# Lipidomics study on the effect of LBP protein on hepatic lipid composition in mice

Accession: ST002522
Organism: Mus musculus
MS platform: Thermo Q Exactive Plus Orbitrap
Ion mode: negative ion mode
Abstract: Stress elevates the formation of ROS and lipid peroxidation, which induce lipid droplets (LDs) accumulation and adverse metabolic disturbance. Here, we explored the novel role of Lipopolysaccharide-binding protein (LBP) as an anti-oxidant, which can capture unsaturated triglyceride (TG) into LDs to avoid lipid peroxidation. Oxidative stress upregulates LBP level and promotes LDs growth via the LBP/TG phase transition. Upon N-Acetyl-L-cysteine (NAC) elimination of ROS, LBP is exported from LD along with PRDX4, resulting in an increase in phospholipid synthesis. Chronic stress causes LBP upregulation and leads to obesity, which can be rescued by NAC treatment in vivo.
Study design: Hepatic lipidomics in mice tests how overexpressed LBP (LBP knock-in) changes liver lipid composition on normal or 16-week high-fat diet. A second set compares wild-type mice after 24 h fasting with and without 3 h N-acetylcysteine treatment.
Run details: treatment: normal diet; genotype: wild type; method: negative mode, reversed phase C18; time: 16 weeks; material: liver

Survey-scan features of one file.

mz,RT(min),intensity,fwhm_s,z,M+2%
223.026,13.73,9.1e4,5,-,-
566.834,13.73,6.7e4,42,-,-
608.807,13.73,3.7e4,42,-,-
705.593,13.75,1.8e5,5,-,-
760.603,13.75,1.5e5,5,-,-
463.893,13.75,4.2e4,11,-,-
283.153,13.75,3.7e4,40,-,-
310.856,13.75,3.2e4,11,-,-
530.862,13.77,2.3e5,174,-,-
238.930,13.77,2.0e5,277,-,-
646.853,13.77,1.1e5,109,-,-
624.865,13.77,1.1e5,102,-,-
512.875,13.77,8.9e4,177,-,-
388.871,13.77,8.8e4,195,-,-
336.939,13.77,6.2e4,143,-,-
644.847,13.77,6.0e4,91,-,-
660.820,13.77,5.8e4,57,-,-
420.903,13.77,5.7e4,40,-,-
754.652,13.77,5.5e4,8,-,-
740.843,13.77,5.5e4,42,-,-
411.878,13.77,5.3e4,14,-,-
786.839,13.77,5.1e4,167,-,-
618.847,13.77,4.7e4,136,-,-
314.930,13.77,4.7e4,138,-,-
312.874,13.77,4.5e4,31,-,-
574.846,13.77,3.9e4,59,-,-
303.143,13.77,3.8e4,63,-,-
475.883,13.77,3.7e4,104,-,-
454.924,13.77,3.7e4,34,-,-
527.868,13.77,3.5e4,33,-,-
266.019,13.77,3.5e4,16,-,-
336.928,13.77,3.4e4,44,-,-
854.825,13.77,3.4e4,10,-,-
583.882,13.77,3.3e4,12,-,-
796.797,13.77,3.3e4,14,-,-
666.837,13.79,1.3e5,173,-,-
390.890,13.79,8.2e4,88,-,-
488.890,13.79,6.8e4,85,-,-
301.546,13.79,6.8e4,11,-,-
698.626,13.79,6.6e4,6,-,-
